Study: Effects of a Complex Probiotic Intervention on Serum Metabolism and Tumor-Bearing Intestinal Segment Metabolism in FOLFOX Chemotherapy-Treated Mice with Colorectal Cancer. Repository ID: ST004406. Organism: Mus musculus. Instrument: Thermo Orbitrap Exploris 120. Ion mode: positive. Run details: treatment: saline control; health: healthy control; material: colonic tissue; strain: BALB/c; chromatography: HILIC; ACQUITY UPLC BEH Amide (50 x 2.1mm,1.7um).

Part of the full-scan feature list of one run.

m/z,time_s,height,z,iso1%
145.133,176,4.7e5,-,-
184.003,176,3.3e5,-,-
142.035,177,1.3e6,-,-
274.049,177,1.2e6,-,-
158.012,177,8.5e5,-,-
161.128,177,6.0e5,-,-
343.197,177,3.7e5,-,-
214.039,177,2.3e6,-,-
145.049,177,1.9e6,-,-
85.028,177,1.5e6,-,-
144.102,177,1.2e6,-,-
239.087,177,1.2e6,-,-
246.145,177,8.5e5,-,-
360.249,177,7.7e5,-,-
406.139,177,6.9e5,-,-
284.100,177,3.3e5,-,-
182.067,177,2.6e5,-,-
226.105,178,2.9e6,-,-
85.030,178,2.1e6,-,-
198.061,178,1.9e6,-,-
237.181,178,1.1e6,-,-
329.032,178,1.0e6,-,-
255.065,178,9.1e5,-,-
100.113,178,6.9e5,-,-
296.124,178,4.9e5,-,-
85.027,178,4.5e5,-,-
286.114,178,4.0e5,-,-
167.031,178,3.9e5,-,-
256.038,178,3.1e5,-,-
323.039,179,1.4e6,-,-
160.901,179,2.0e6,-,-
201.934,179,1.1e6,-,-
278.951,180,3.2e6,1,12
232.842,180,2.0e6,-,-
289.959,180,2.0e6,-,-
294.929,180,1.9e6,-,-
183.005,180,1.9e6,-,-
316.785,180,1.7e6,-,-
193.980,180,1.5e6,-,-
370.754,180,1.2e6,-,-
139.914,180,9.9e5,-,-
193.998,180,8.7e5,-,-
134.117,180,7.2e5,-,-
279.110,180,5.9e5,-,-
193.961,180,4.6e5,-,-
316.920,181,2.7e6,1,6
376.929,181,2.4e6,1,18
218.943,181,2.2e6,-,-
387.936,181,2.2e6,-,-
438.033,181,1.4e6,-,-
392.906,181,1.3e6,-,-
156.042,181,1.2e6,-,-
485.913,181,1.1e6,-,-
536.009,181,1.1e6,-,-
583.890,181,8.9e5,-,-
474.906,181,8.5e5,1,22
166.950,181,7.0e5,-,-
274.909,181,5.8e5,-,-
490.883,181,5.6e5,-,-
394.904,181,2.8e5,-,-
208.013,181,2.4e5,-,-
318.878,181,1.9e6,-,-
414.897,181,1.6e6,-,-
512.874,181,1.2e6,-,-
572.882,181,6.2e5,-,-
865.204,181,5.5e5,-,-
572.760,181,4.9e5,-,-
416.895,181,4.9e5,-,-
112.896,181,4.7e5,-,-
433.845,181,4.4e5,-,-
631.783,181,4.1e5,-,-
362.904,181,4.1e5,-,-
588.860,181,3.5e5,-,-
574.881,181,3.1e5,-,-
670.859,181,2.6e5,-,-
712.790,181,2.4e5,-,-
552.809,181,2.4e5,-,-
492.882,181,2.2e5,-,-
584.814,182,3.7e6,1,14
434.867,182,3.7e6,1,9
960.691,182,3.5e6,1,39
922.755,182,2.9e6,1,20
728.801,182,2.4e6,-,-
1060.659,182,2.1e6,-,-
814.722,182,1.9e6,1,83
716.746,182,1.7e6,-,-
826.778,182,1.7e6,-,-
1018.733,182,1.6e6,-,-
717.741,182,1.5e6,-,-
1058.667,182,1.4e6,-,-
388.860,182,1.4e6,-,-
1020.731,182,1.3e6,-,-
912.700,182,1.3e6,-,-
474.803,182,1.1e6,-,-
813.725,182,1.1e6,-,-
981.654,182,1.1e6,1,94
834.689,182,1.1e6,-,-
785.700,182,1.1e6,-,-
884.675,182,1.0e6,-,-
715.748,182,1.0e6,-,-
737.707,182,1.0e6,-,-
883.679,182,1.0e6,-,-
786.698,182,1.0e6,-,-
835.683,182,1.0e6,-,-
933.661,182,9.9e5,1,81
696.779,182,9.8e5,-,-
804.672,182,9.6e5,-,-
624.750,182,9.6e5,-,-
806.656,182,9.5e5,1,33
376.825,182,9.3e5,-,-
610.851,182,9.3e5,-,-
885.666,182,9.3e5,-,-
736.713,182,9.2e5,-,-
718.732,182,8.6e5,-,-
220.901,182,8.4e5,-,-
1158.636,182,8.1e5,-,-
882.681,182,8.0e5,-,-
514.832,182,7.5e5,-,-
572.783,182,7.5e5,-,-
432.851,182,7.2e5,-,-
932.667,182,6.9e5,-,-
966.650,182,6.8e5,-,-
80.534,182,6.7e5,-,-
1031.639,182,6.6e5,-,-
965.660,182,6.3e5,-,-
687.725,182,6.2e5,-,-
416.855,182,6.2e5,-,-
735.715,182,6.2e5,-,-
320.876,182,6.1e5,-,-
74.085,182,6.1e5,-,-
612.808,182,5.9e5,-,-
833.693,182,5.8e5,-,-
1160.620,182,5.6e5,-,-
766.235,182,5.5e5,-,-
722.727,182,5.5e5,-,-
237.892,182,5.2e5,-,-
1100.595,182,5.1e5,-,-
904.638,182,5.0e5,-,-
688.718,182,5.0e5,-,-
490.833,182,5.0e5,-,-
335.868,182,4.5e5,-,-
1002.617,182,4.1e5,1,80
708.828,182,4.0e5,-,-
588.811,182,3.9e5,-,-
534.825,182,3.8e5,-,-
710.790,182,3.8e5,-,-
835.189,182,3.7e5,-,-
516.831,182,3.5e5,-,-
612.849,182,3.3e5,-,-
334.864,182,3.3e5,-,-
756.679,182,3.2e5,-,-
903.646,182,3.2e5,-,-
748.763,182,3.2e5,-,-
614.812,182,3.0e5,-,-
650.786,182,3.0e5,-,-
1063.638,182,2.9e5,-,-
83.224,182,2.9e5,-,-
902.649,182,2.8e5,-,-
886.166,182,2.7e5,-,-
906.622,182,2.5e5,-,-
308.850,182,2.3e5,-,-
79.990,182,2.3e5,-,-
84.911,183,3.5e6,-,-
192.906,183,3.0e6,-,-
238.913,183,2.9e6,-,-
670.736,183,1.4e6,-,-
136.947,183,1.3e6,-,-
140.936,183,1.3e6,-,-
534.805,183,8.2e5,-,-
122.924,183,7.4e5,-,-
1064.620,183,7.2e5,-,-
380.839,183,6.8e5,-,-
194.905,183,6.4e5,-,-
787.688,183,6.4e5,-,-
669.737,183,6.1e5,-,-
854.656,183,6.1e5,1,77
706.695,183,6.0e5,-,-
390.858,183,5.1e5,-,-
837.668,183,4.7e5,-,-
212.068,183,3.9e5,-,-
768.224,183,2.8e5,-,-
77.928,183,2.6e5,-,-
381.159,183,2.2e5,-,-
472.785,183,3.0e6,1,10
428.795,183,2.8e6,-,-
630.781,183,2.5e6,-,-
532.805,183,1.4e6,-,-
334.872,183,1.3e6,-,-
570.760,183,1.1e6,-,-
378.842,183,1.1e6,-,-
608.718,183,1.0e6,-,-
728.760,183,8.7e5,-,-
280.865,183,8.1e5,-,-
526.772,183,7.6e5,-,-
136.931,183,6.8e5,-,-
294.879,183,6.6e5,-,-
184.885,183,3.9e5,-,-
282.862,183,3.9e5,-,-
136.951,183,3.8e5,-,-
432.792,183,2.5e5,-,-
